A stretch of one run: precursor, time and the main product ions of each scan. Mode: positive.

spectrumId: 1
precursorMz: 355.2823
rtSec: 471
mz_values: [97.099,127.118,143.105,146.120,171.131,317.305,331.302,335.171,353.284,355.278]
intensity_values: [136,170,124,118,168,120,170,126,122,999]

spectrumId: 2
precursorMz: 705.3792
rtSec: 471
mz_values: [365.106,365.135,366.126,465.235,540.473,542.447,543.445,702.491,703.396,705.387]
intensity_values: [315,999,177,158,181,341,181,222,153,574]

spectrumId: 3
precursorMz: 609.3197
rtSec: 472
mz_values: [189.112,247.159,277.224,278.200,279.229,395.321,553.272,591.475,607.373,609.322]
intensity_values: [72,90,88,68,66,73,163,73,128,999]

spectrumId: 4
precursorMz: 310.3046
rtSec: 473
mz_values: [100.071,128.088,129.073,137.087,173.100,184.203,185.128,221.208,275.294,310.309]
intensity_values: [231,152,196,161,152,149,173,155,237,999]

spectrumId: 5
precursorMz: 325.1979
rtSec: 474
mz_values: [129.109,167.116,199.193,237.178,247.240,265.184,265.243,269.218,323.259,325.196]
intensity_values: [17,15,18,18,14,14,16,18,16,999]

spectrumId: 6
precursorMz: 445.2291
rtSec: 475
mz_values: [176.102,227.135,273.258,343.161,389.169,390.171,409.349,425.343,443.333,445.229]
intensity_values: [240,245,245,266,362,237,231,254,701,999]

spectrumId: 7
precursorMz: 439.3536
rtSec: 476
mz_values: [171.118,215.153,217.163,311.223,340.282,344.260,421.282,421.352,423.257,437.364]
intensity_values: [562,503,568,516,692,496,470,999,464,666]

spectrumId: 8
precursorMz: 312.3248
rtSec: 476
mz_values: [139.078,165.096,195.111,201.159,242.241,255.210,294.215,295.241,310.309,312.322]
intensity_values: [105,62,83,69,213,54,58,65,65,999]

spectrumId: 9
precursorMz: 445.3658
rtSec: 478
mz_values: [233.074,241.210,271.094,274.122,381.347,409.342,425.361,427.362,443.338,445.361]
intensity_values: [70,73,82,81,82,82,97,167,186,999]

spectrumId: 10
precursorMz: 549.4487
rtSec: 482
mz_values: [189.118,237.224,238.229,251.198,277.213,295.231,296.233,532.435,547.355,547.403]
intensity_values: [192,382,162,175,999,980,272,169,264,162]

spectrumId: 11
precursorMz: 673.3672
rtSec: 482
mz_values: [175.137,215.154,233.168,407.197,408.192,505.330,543.226,617.305,670.443,673.371]
intensity_values: [72,64,67,378,81,77,76,142,110,999]

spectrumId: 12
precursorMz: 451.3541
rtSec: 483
mz_values: [177.168,187.143,199.161,201.166,202.160,203.174,215.176,233.146,449.318,449.356]
intensity_values: [723,939,414,999,464,436,475,480,480,431]

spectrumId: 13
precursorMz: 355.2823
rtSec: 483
mz_values: [123.117,127.119,141.126,249.207,279.217,279.239,329.249,331.297,353.303,355.281]
intensity_values: [140,145,184,159,311,356,147,284,533,999]

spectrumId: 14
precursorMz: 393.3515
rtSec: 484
mz_values: [93.074,107.086,131.067,157.101,159.112,161.132,187.142,229.183,241.170,245.218]
intensity_values: [386,670,380,999,630,465,397,426,437,397]

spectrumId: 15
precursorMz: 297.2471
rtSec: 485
mz_values: [95.070,99.082,109.100,129.090,159.119,161.133,179.169,237.219,277.230,278.208]
intensity_values: [547,404,491,999,642,460,389,468,428,389]

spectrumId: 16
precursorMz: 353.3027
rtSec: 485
mz_values: [147.059,163.148,183.111,279.222,299.252,313.283,331.303,349.302,351.152,351.336]
intensity_values: [426,417,374,721,460,400,999,374,356,478]

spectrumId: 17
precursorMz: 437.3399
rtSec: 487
mz_values: [109.097,111.116,141.126,173.130,177.104,281.192,350.259,419.339,435.317,437.340]
intensity_values: [40,42,41,47,39,35,38,33,48,999]

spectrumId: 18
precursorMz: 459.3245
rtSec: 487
mz_values: [95.087,161.131,220.115,253.158,301.224,303.216,411.360,439.360,457.208,457.366]
intensity_values: [129,144,124,129,185,154,181,566,159,999]

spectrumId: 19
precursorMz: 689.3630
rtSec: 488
mz_values: [117.091,175.135,215.172,389.252,447.289,479.268,505.305,621.405,687.525,689.359]
intensity_values: [235,332,168,164,160,167,204,197,252,999]

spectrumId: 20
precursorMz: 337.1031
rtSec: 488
mz_values: [95.085,107.088,170.085,184.168,197.869,198.184,251.229,282.245,335.306,337.104]
intensity_values: [28,24,25,27,38,21,30,27,28,999]

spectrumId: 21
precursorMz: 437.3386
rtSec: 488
mz_values: [123.101,153.115,154.125,157.116,233.181,253.193,270.185,371.345,435.283,437.340]
intensity_values: [58,57,63,70,57,59,65,52,52,999]

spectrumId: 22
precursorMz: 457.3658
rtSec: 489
mz_values: [95.089,139.075,191.181,203.167,439.330,439.368,440.363,455.344,455.379,457.359]
intensity_values: [297,324,319,310,698,470,374,835,890,999]

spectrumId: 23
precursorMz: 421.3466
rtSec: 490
mz_values: [149.131,159.122,180.987,229.199,243.216,257.190,257.232,283.208,419.288,421.348]
intensity_values: [136,160,142,173,155,163,135,177,188,999]

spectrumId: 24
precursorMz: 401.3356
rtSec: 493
mz_values: [107.010,107.086,157.110,163.014,203.143,253.186,399.293,399.331,399.354,401.335]
intensity_values: [128,128,124,135,166,118,168,250,320,999]

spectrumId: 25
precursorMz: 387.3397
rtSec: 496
mz_values: [93.069,105.075,122.099,129.083,197.127,199.029,208.090,328.332,385.335,387.340]
intensity_values: [381,294,352,375,306,318,260,352,289,999]

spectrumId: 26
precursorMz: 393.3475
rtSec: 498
mz_values: [109.094,111.100,145.103,157.101,159.118,171.120,253.183,295.246,309.260,393.352]
intensity_values: [316,181,287,309,198,203,244,333,352,999]

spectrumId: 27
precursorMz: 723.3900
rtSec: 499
mz_values: [117.091,175.119,261.100,447.283,623.322,677.400,680.520,720.581,721.352,723.388]
intensity_values: [254,307,161,188,169,186,186,243,383,999]

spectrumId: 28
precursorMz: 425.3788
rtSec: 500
mz_values: [95.082,107.077,109.098,163.152,201.154,203.182,205.194,217.195,423.363,425.384]
intensity_values: [154,186,265,183,161,252,530,407,999,592]

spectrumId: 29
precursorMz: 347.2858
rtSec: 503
mz_values: [95.085,347.291]
intensity_values: [123,999]

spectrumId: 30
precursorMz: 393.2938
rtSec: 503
mz_values: [113.133,148.978,149.021,150.022,166.996,167.032,279.155,281.173,391.272,393.296]
intensity_values: [33,47,503,41,31,150,25,29,28,999]

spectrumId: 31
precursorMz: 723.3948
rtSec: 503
mz_values: [257.088,337.101,390.291,421.193,621.411,667.288,667.333,668.325,721.402,723.387]
intensity_values: [77,245,83,84,79,78,165,113,149,999]

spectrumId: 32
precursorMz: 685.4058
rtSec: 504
mz_values: [249.001,250.004,295.005,297.023,313.012,369.085,425.144,481.202,537.265,611.336]
intensity_values: [834,258,999,492,476,221,520,701,260,390]

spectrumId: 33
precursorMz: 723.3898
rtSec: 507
mz_values: [117.088,499.145,521.276,555.213,556.214,611.265,667.327,668.308,721.401,723.390]
intensity_values: [24,51,41,104,25,63,137,44,41,999]

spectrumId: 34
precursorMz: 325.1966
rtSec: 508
mz_values: [142.123,143.091,200.154,211.073,232.215,247.201,269.118,309.258,323.333,325.199]
intensity_values: [42,77,32,45,46,71,105,52,57,999]

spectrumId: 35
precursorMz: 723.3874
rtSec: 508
mz_values: [335.078,443.068,499.133,555.196,594.264,611.272,667.316,668.337,721.417,723.383]
intensity_values: [31,33,52,102,31,65,85,70,49,999]

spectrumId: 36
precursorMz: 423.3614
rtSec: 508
mz_values: [180.985,217.156,219.174,270.233,271.210,327.270,328.270,340.269,367.190,421.351]
intensity_values: [526,279,534,530,287,999,400,692,271,453]

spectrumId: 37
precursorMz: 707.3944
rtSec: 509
mz_values: [175.127,251.027,277.210,314.983,365.130,366.138,549.256,577.229,580.279,707.401]
intensity_values: [129,100,92,115,331,126,96,105,92,999]

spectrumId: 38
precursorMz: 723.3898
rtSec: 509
mz_values: [409.144,521.272,537.188,555.208,611.252,611.288,667.263,667.316,721.428,723.388]
intensity_values: [46,54,51,84,50,40,47,123,45,999]

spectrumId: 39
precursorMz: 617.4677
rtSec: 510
mz_values: [195.106,207.104,319.228,335.186,335.215,336.218,337.235,603.459,615.460,617.472]
intensity_values: [102,60,92,63,124,170,97,71,405,999]

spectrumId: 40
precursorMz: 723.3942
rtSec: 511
mz_values: [335.074,499.154,555.199,593.255,611.249,667.330,668.340,721.368,721.407,723.393]
intensity_values: [35,35,49,34,38,101,35,37,52,999]

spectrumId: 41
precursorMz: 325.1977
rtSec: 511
mz_values: [135.113,172.207,213.044,213.885,269.130,290.109,305.286,307.253,323.267,325.202]
intensity_values: [59,60,76,45,73,51,45,63,48,999]

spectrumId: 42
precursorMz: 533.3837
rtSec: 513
mz_values: [109.086,176.135,231.148,255.124,281.166,294.223,412.369,517.483,531.411,533.382]
intensity_values: [96,89,106,101,103,104,89,135,174,999]

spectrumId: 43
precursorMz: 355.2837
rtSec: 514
mz_values: [111.084,173.094,197.161,243.215,307.198,311.266,336.287,353.279,353.359,355.281]
intensity_values: [121,85,98,100,170,145,149,125,136,999]

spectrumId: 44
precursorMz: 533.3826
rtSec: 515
mz_values: [95.061,96.085,123.076,151.111,189.159,241.162,276.198,280.166,531.367,533.380]
intensity_values: [48,55,43,56,43,55,41,43,151,999]

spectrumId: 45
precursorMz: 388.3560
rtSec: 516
mz_values: [105.070,122.077,122.096,129.056,153.164,252.191,309.245,317.243,373.284,388.352]
intensity_values: [87,57,182,62,68,97,69,65,72,999]

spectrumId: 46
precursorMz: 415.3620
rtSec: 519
mz_values: [173.125,205.182,275.276,379.324,395.357,397.311,413.239,413.308,413.372,415.356]
intensity_values: [380,258,247,265,324,221,280,420,406,999]

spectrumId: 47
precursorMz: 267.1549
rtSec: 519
mz_values: [168.122,185.101,249.137,267.153]
intensity_values: [56,115,88,999]

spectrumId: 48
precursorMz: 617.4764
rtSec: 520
mz_values: [97.103,133.086,179.111,195.103,301.104,319.204,335.209,615.285,615.480,617.476]
intensity_values: [103,88,95,116,89,91,354,126,230,999]

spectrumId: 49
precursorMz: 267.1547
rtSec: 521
mz_values: [101.049,162.140,181.098,191.102,204.187,211.083,249.152,251.203,267.156]
intensity_values: [126,122,142,80,103,80,85,80,999]

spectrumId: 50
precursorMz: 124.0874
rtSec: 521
mz_values: [102.251,124.087]
intensity_values: [33,999]

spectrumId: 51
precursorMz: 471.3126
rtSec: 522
mz_values: [83.089,97.088,137.010,137.088,165.167,225.227,233.155,382.295,469.370,471.312]
intensity_values: [67,66,59,64,64,77,68,66,182,999]

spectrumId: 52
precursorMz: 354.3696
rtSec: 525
mz_values: [97.099,172.108,204.189,240.237,282.292,284.268,285.291,297.173,321.322,354.368]
intensity_values: [99,90,114,83,83,150,112,79,87,999]

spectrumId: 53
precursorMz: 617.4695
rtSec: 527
mz_values: [109.104,195.094,214.097,221.112,335.223,411.361,614.466,615.449,615.487,617.476]
intensity_values: [140,131,125,177,260,125,127,206,136,999]

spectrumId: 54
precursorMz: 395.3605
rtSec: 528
mz_values: [95.073,105.075,111.085,139.154,157.125,159.109,185.133,213.166,227.123,393.332]
intensity_values: [479,358,353,348,348,454,393,343,328,999]

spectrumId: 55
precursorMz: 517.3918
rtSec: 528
mz_values: [123.116,157.078,193.132,215.092,233.063,233.114,235.126,241.167,353.320,517.390]
intensity_values: [154,138,115,156,162,605,425,170,128,999]

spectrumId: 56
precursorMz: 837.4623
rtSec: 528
mz_values: [175.130,365.184,595.196,707.320,725.331,725.370,781.393,782.412,835.447,837.458]
intensity_values: [46,55,38,67,45,38,84,48,82,999]

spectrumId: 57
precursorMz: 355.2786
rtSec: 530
mz_values: [139.147,175.108,280.234,284.303,297.249,335.331,353.273,353.335,353.362,355.278]
intensity_values: [70,57,72,111,82,66,59,66,140,999]

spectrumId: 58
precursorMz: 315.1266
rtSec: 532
mz_values: [123.120,149.022,149.058,150.033,150.069,261.187,279.159]
intensity_values: [150,67,999,189,115,94,78]

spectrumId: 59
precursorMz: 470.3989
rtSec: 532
mz_values: [95.087,143.087,164.139,253.190,295.247,393.356,411.370,429.340,429.377,430.383]
intensity_values: [201,108,116,132,145,154,138,415,999,422]

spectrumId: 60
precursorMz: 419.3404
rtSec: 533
mz_values: [135.113,149.021,217.144,321.247,343.225,383.369,401.273,417.270,417.342,419.346]
intensity_values: [56,66,68,56,59,120,56,58,89,999]

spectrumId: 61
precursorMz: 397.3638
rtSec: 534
mz_values: [109.098,111.123,145.090,159.069,249.254,291.289,309.265,309.312,310.321,395.362]
intensity_values: [203,196,153,137,130,156,318,999,278,615]

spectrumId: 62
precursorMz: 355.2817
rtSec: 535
mz_values: [121.063,137.130,187.144,213.149,227.152,229.148,319.281,335.286,353.254,353.273]
intensity_values: [972,500,513,877,594,999,283,675,473,364]

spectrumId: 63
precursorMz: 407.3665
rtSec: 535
mz_values: [81.071,109.103,155.087,175.130,189.127,215.161,281.226,282.212,285.248,366.155]
intensity_values: [601,999,562,659,679,640,582,514,524,621]

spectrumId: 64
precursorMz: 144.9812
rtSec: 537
mz_values: [111.777,121.940,121.967,122.647]
intensity_values: [79,231,999,100]

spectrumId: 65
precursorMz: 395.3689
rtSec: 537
mz_values: [95.092,119.084,137.124,146.100,151.130,157.111,183.165,199.143,211.153,309.305]
intensity_values: [728,605,578,578,569,587,561,999,841,947]

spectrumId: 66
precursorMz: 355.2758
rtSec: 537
mz_values: [119.049,284.269,299.184,337.281,353.113,353.309,353.353,355.280]
intensity_values: [143,102,60,98,90,109,137,999]

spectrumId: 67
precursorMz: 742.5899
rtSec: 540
mz_values: [233.215,250.253,262.251,263.254,544.515,562.518,563.518,724.563,725.586,739.570]
intensity_values: [108,155,999,189,168,435,145,467,182,143]

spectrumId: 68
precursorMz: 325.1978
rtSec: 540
mz_values: [77.886,98.987,194.202,265.253,307.168,307.190,325.199]
intensity_values: [38,65,44,33,18,35,999]

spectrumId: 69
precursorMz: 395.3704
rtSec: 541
mz_values: [159.119,161.059,283.233,299.247,309.317,338.183,393.293,393.323,393.353,395.368]
intensity_values: [234,157,157,162,179,150,153,277,153,999]

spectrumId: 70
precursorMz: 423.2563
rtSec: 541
mz_values: [121.100,177.153,180.993,205.196,229.189,240.050,293.109,311.123,367.182,368.175]
intensity_values: [112,166,999,121,104,102,198,319,298,102]

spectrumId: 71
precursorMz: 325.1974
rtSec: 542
mz_values: [96.082,113.051,225.224,267.162,267.897,305.206,307.256,323.198,323.247,325.197]
intensity_values: [44,55,46,48,34,24,60,109,36,999]

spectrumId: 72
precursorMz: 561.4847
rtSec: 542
mz_values: [99.084,163.098,237.135,277.219,278.204,279.237,525.451,543.499,559.442,561.486]
intensity_values: [126,152,123,189,249,461,135,195,168,999]

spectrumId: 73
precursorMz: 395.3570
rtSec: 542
mz_values: [95.084,131.080,159.110,187.142,259.247,313.278,337.095,339.287,379.335,395.361]
intensity_values: [272,195,264,204,182,165,171,187,165,999]

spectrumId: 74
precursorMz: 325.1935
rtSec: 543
mz_values: [136.997,170.155,179.173,269.131,279.106,284.292,312.242,325.196]
intensity_values: [377,273,162,136,159,111,57,999]

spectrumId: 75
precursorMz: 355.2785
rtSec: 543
mz_values: [107.088,153.140,311.182,355.284]
intensity_values: [69,29,69,999]

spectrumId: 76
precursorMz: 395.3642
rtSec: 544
mz_values: [99.111,105.073,109.106,119.087,133.100,159.114,287.271,337.101,393.324,395.359]
intensity_values: [126,126,124,119,310,144,121,152,157,999]

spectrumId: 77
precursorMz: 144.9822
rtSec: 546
mz_values: [121.931,121.968,122.916,135.971,144.979]
intensity_values: [166,463,255,135,999]

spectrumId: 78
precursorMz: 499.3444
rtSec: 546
mz_values: [98.071,164.111,171.098,194.113,239.105,261.124,323.297,418.369,435.306,497.410]
intensity_values: [640,906,666,520,426,999,559,586,693,413]

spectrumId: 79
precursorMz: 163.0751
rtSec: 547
mz_values: [105.036,163.076]
intensity_values: [183,999]

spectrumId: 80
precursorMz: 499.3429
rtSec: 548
mz_values: [188.114,197.151,261.112,285.256,351.212,439.355,479.315,479.381,484.450,499.337]
intensity_values: [143,113,69,75,65,83,65,63,61,999]

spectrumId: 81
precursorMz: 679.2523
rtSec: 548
mz_values: [100.078,191.146,251.125,283.264,337.106,338.127,365.138,366.073,366.139,367.132]
intensity_values: [73,68,83,76,534,71,999,88,230,77]

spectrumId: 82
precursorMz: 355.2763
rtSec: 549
mz_values: [119.066,187.123,228.253,353.240,355.281]
intensity_values: [101,118,42,55,999]

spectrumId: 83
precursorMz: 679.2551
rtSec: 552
mz_values: [111.072,161.056,185.136,337.109,365.077,365.138,366.138,663.551,676.603,677.518]
intensity_values: [75,60,60,415,154,999,317,61,64,120]

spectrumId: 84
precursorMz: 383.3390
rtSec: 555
mz_values: [85.103,107.036,146.106,173.126,183.110,259.207,321.312,341.290,365.277,383.338]
intensity_values: [86,70,84,96,70,77,77,73,72,999]

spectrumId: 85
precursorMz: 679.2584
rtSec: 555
mz_values: [101.079,127.058,337.101,338.118,365.131,366.092,366.139,367.133,677.496,677.618]
intensity_values: [122,134,482,152,999,116,489,223,126,137]

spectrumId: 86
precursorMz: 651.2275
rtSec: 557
mz_values: [198.099,227.123,292.117,337.100,338.112,340.116,367.190,619.459,649.443,649.465]
intensity_values: [73,86,73,999,236,79,128,72,82,79]

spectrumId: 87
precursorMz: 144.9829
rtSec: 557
mz_values: [103.955,121.967,144.981]
intensity_values: [114,592,999]

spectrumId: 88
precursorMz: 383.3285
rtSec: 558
mz_values: [145.060,148.064,149.122,156.097,169.105,197.123,299.266,321.314,381.111,383.329]
intensity_values: [89,107,98,133,127,127,100,96,116,999]

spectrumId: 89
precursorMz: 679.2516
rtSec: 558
mz_values: [263.160,264.264,283.268,337.104,338.104,365.134,366.135,437.253,565.325,677.569]
intensity_values: [73,102,80,502,236,999,365,78,77,82]

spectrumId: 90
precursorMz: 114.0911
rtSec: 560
mz_values: [114.052,114.092]
intensity_values: [118,999]

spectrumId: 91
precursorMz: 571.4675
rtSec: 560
mz_values: [115.077,123.070,233.093,289.192,365.135,411.366,412.220,412.355,568.583,569.571]
intensity_values: [92,59,61,61,58,999,63,329,71,82]

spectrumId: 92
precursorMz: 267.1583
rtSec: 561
mz_values: [137.093,155.107,173.108,181.124,249.024,265.142,267.155]
intensity_values: [176,152,207,176,112,115,999]

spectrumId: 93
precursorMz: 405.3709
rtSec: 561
mz_values: [127.082,133.055,139.066,163.078,223.227,235.244,241.186,248.245,349.302,365.113]
intensity_values: [571,547,999,610,492,428,658,341,412,492]

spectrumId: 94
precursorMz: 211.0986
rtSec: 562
mz_values: [149.026,149.062,168.024]
intensity_values: [46,999,125]

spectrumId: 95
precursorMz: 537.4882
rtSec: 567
mz_values: [95.080,97.095,151.098,161.127,189.170,254.261,280.247,282.271,518.496,537.488]
intensity_values: [90,79,69,99,74,82,97,102,109,999]

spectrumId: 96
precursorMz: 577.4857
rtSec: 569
mz_values: [123.117,146.105,195.136,265.257,295.229,297.249,299.264,319.222,575.460,577.492]
intensity_values: [245,178,182,335,416,243,198,279,999,506]

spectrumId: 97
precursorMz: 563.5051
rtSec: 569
mz_values: [163.112,179.153,201.158,255.194,299.243,310.230,310.304,339.323,379.246,561.409]
intensity_values: [781,871,756,769,781,999,935,769,922,935]

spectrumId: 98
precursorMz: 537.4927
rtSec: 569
mz_values: [109.101,163.151,234.094,242.154,262.254,279.242,316.990,518.488,520.383,537.496]
intensity_values: [334,265,219,258,315,292,250,430,234,999]

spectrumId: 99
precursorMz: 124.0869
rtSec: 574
mz_values: [123.086,124.068,124.087]
intensity_values: [62,263,999]

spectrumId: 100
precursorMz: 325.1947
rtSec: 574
mz_values: [136.999,225.190,235.193,261.887,265.121,267.027,267.087,280.108,322.942,325.196]
intensity_values: [89,70,86,99,84,58,73,31,44,999]

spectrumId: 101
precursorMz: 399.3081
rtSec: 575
mz_values: [94.042,165.163,177.160,203.189,233.172,272.114,313.300,354.323,397.373,399.311]
intensity_values: [159,184,275,212,159,219,170,173,353,999]

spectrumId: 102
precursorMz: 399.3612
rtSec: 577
mz_values: [95.082,132.088,243.210,264.138,285.273,299.144,337.074,381.355,397.356,399.361]
intensity_values: [513,281,274,288,316,324,295,507,443,999]

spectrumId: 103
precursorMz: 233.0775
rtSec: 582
mz_values: [201.137,233.077]
intensity_values: [30,999]

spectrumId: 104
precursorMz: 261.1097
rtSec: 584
mz_values: [202.845,261.108]
intensity_values: [57,999]

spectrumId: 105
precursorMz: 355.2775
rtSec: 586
mz_values: [119.990,222.052,337.224]
intensity_values: [352,999,470]

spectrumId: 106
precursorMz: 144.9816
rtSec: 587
mz_values: [121.965,132.949,144.981]
intensity_values: [497,92,999]

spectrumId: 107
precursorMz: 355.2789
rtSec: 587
mz_values: [283.175,314.997,355.282]
intensity_values: [116,157,999]

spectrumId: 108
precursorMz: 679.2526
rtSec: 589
mz_values: [207.139,244.105,283.237,283.269,337.101,338.102,365.050,365.133,366.073,366.136]
intensity_values: [34,33,36,60,470,65,56,999,80,189]

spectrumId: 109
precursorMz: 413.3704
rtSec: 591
mz_values: [97.063,109.063,145.102,163.111,173.120,201.152,202.169,395.345,395.377,411.368]
intensity_values: [843,574,331,318,531,443,362,730,349,999]

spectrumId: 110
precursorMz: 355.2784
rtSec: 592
mz_values: [187.114,295.109,353.260,353.297,355.281]
intensity_values: [62,132,90,109,999]

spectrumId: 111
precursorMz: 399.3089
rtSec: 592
mz_values: [105.034,112.117,181.029,233.064,257.226,335.277,338.110,350.184,397.288,397.388]
intensity_values: [749,732,300,533,583,599,616,999,433,533]

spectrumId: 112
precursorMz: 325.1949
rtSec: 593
mz_values: [80.922,109.107,267.108,267.139,269.136,323.183,323.204,325.197]
intensity_values: [68,92,71,89,31,60,57,999]

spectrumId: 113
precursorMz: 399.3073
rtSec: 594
mz_values: [98.101,134.073,233.220,243.213,261.970,337.105,339.110,397.283,397.336,399.302]
intensity_values: [84,75,76,97,96,168,73,84,82,999]

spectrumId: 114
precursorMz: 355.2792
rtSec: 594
mz_values: [315.174,353.155,355.278]
intensity_values: [75,48,999]

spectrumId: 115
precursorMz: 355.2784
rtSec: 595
mz_values: [217.083,337.231,355.281]
intensity_values: [46,109,999]

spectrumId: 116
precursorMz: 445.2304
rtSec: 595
mz_values: [233.069,315.077,315.094,333.108,337.103,339.304,389.169,443.170,443.337,445.224]
intensity_values: [178,152,184,157,226,174,186,129,245,999]

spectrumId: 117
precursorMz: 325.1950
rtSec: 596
mz_values: [92.899,167.068,323.169,325.196]
intensity_values: [23,31,29,999]

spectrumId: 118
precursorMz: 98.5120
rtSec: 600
mz_values: [75.008,75.099,88.003,90.950]
intensity_values: [157,255,431,999]

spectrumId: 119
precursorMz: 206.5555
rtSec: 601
mz_values: [84.963,105.031,125.985,162.010,165.103,165.962,189.117,193.901,204.972,205.016]
intensity_values: [271,999,384,245,166,221,178,210,163,221]

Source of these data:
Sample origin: Homo sapiens
Instrument: maXis
Study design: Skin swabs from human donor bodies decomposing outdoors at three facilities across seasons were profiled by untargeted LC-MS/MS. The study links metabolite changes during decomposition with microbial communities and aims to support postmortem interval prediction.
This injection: extract: 80% methanol; treatment: decomposition of donor body outdoors; clinical group: deceased; material: skin swab; method: reverse phase C18, positive ESI, maXis II
Project: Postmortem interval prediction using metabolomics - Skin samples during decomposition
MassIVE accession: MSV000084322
